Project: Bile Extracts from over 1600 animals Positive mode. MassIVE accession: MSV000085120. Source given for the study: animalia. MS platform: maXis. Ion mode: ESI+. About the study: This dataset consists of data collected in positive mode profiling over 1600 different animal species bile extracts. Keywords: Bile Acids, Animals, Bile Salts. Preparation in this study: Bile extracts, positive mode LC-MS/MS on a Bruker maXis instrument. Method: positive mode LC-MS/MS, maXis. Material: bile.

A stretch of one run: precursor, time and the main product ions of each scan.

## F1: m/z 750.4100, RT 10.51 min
```
* 158.960; 2
* 184.074; 3
* 226.956; 4
* 327.229; 3
* 616.580; 2
* 617.478; 2
* 679.617; 3
* 681.593; 2
* 693.337; 4
* 694.346; 5
* 695.516; 2
* 709.168; 4
* 709.386; 100
* 710.186; 3
* 710.240; 5
* 710.383; 44
* 711.385; 61
* 712.283; 3
* 712.382; 17
* 713.349; 3
* 713.410; 3
* 750.411; 9
```

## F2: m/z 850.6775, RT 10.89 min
```
* 160.969; 5
* 226.953; 17
* 276.950; 5
* 645.507; 6
* 645.553; 5
* 782.565; 6
* 850.672; 100
```

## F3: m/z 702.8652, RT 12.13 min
```
* 156.988; 3
* 158.961; 29
* 213.007; 4
* 226.951; 100
* 227.963; 4
* 238.987; 3
* 294.941; 14
* 336.903; 3
* 362.924; 6
* 429.842; 3
* 430.882; 4
* 508.781; 3
```

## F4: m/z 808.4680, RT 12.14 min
```
* 98.986; 2
* 135.007; 2
* 136.012; 2
* 146.983; 3
* 158.969; 5
* 184.002; 2
* 184.073; 100
* 185.072; 6
* 200.950; 4
* 216.904; 3
* 226.906; 2
* 226.956; 4
* 270.984; 2
* 352.882; 3
* 356.296; 2
* 487.219; 3
* 552.267; 5
* 621.475; 4
* 623.484; 2
* 625.460; 3
* 626.517; 2
* 749.516; 3
```

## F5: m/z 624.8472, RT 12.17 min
```
* 200.954; 8
* 216.923; 26
* 217.925; 7
* 218.921; 8
* 226.881; 6
* 226.949; 24
* 227.952; 6
* 289.935; 7
* 294.929; 7
* 331.957; 11
* 351.956; 5
* 393.970; 6
* 413.970; 10
* 455.984; 6
* 477.963; 6
* 477.999; 6
* 478.960; 6
* 539.951; 8
* 540.010; 16
* 622.027; 100
* 622.105; 10
* 623.034; 23
```

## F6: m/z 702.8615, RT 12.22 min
```
* 158.925; 1
* 158.964; 17
* 184.074; 4
* 226.950; 100
* 227.953; 3
* 228.954; 1
* 294.928; 2
* 362.924; 10
* 430.909; 4
* 498.894; 1
```

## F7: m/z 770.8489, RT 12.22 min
```
* 158.965; 14
* 184.074; 12
* 226.878; 1
* 226.950; 100
* 227.951; 3
* 228.960; 1
* 294.939; 4
* 362.920; 17
* 430.912; 8
* 498.900; 1
* 566.896; 1
* 627.530; 1
```

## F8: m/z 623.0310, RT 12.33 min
```
* 267.931; 7
* 289.913; 7
* 289.941; 9
* 292.914; 8
* 331.955; 11
* 333.942; 8
* 351.958; 12
* 352.949; 7
* 393.971; 32
* 413.981; 12
* 415.968; 10
* 455.988; 28
* 457.994; 8
* 475.989; 22
* 476.993; 7
* 477.990; 32
* 478.981; 7
* 539.924; 7
* 540.009; 100
* 541.017; 15
* 558.019; 32
* 623.031; 76
```

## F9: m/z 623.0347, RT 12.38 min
```
* 125.993; 6
* 204.973; 7
* 289.942; 13
* 291.943; 6
* 292.919; 6
* 331.953; 16
* 351.960; 13
* 353.953; 9
* 393.971; 23
* 413.977; 15
* 415.971; 12
* 455.989; 21
* 457.981; 7
* 475.989; 21
* 477.987; 33
* 478.967; 6
* 539.894; 6
* 540.003; 100
* 541.012; 14
* 558.019; 32
* 559.027; 8
* 623.033; 93
```

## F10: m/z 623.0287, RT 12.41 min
```
* 125.995; 5
* 268.988; 5
* 289.935; 8
* 331.952; 14
* 349.966; 5
* 351.958; 15
* 353.956; 6
* 391.973; 6
* 393.970; 22
* 395.967; 6
* 413.976; 12
* 415.971; 20
* 455.986; 23
* 457.992; 6
* 475.990; 26
* 477.991; 46
* 493.999; 6
* 539.880; 7
* 540.006; 87
* 541.006; 10
* 558.012; 28
* 623.031; 100
```

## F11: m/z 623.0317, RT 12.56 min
```
* 269.935; 6
* 289.941; 9
* 329.959; 5
* 331.951; 13
* 351.961; 11
* 373.967; 5
* 391.975; 7
* 393.973; 26
* 413.977; 21
* 415.967; 14
* 416.966; 5
* 455.983; 23
* 457.950; 5
* 457.987; 8
* 475.994; 24
* 477.990; 41
* 478.989; 5
* 540.007; 100
* 541.006; 13
* 558.017; 33
* 559.014; 5
* 623.032; 86
```

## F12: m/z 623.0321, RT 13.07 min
```
* 125.994; 6
* 287.948; 7
* 289.939; 8
* 311.951; 5
* 329.956; 5
* 331.951; 12
* 351.957; 11
* 352.947; 5
* 353.959; 6
* 393.968; 25
* 413.975; 14
* 415.970; 12
* 455.987; 18
* 457.984; 6
* 475.997; 26
* 477.989; 43
* 478.990; 5
* 540.007; 100
* 541.008; 15
* 558.017; 34
* 559.021; 5
* 623.033; 80
```

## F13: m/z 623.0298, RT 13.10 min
```
* 125.992; 5
* 204.973; 5
* 289.944; 7
* 290.924; 5
* 291.939; 5
* 329.958; 6
* 331.951; 13
* 349.962; 5
* 351.960; 8
* 353.957; 6
* 393.967; 21
* 395.965; 5
* 413.976; 12
* 415.972; 14
* 455.987; 18
* 457.983; 6
* 475.995; 23
* 477.989; 44
* 540.007; 100
* 541.013; 9
* 558.018; 33
* 623.030; 79
```

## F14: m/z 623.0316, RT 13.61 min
```
* 125.991; 6
* 269.940; 5
* 287.946; 5
* 289.945; 9
* 290.928; 5
* 291.938; 5
* 329.954; 5
* 331.952; 15
* 333.949; 6
* 351.959; 11
* 353.953; 5
* 393.972; 21
* 413.975; 18
* 415.969; 13
* 455.987; 19
* 457.986; 8
* 475.993; 24
* 477.989; 40
* 540.005; 100
* 541.012; 13
* 558.016; 37
* 623.033; 86
```
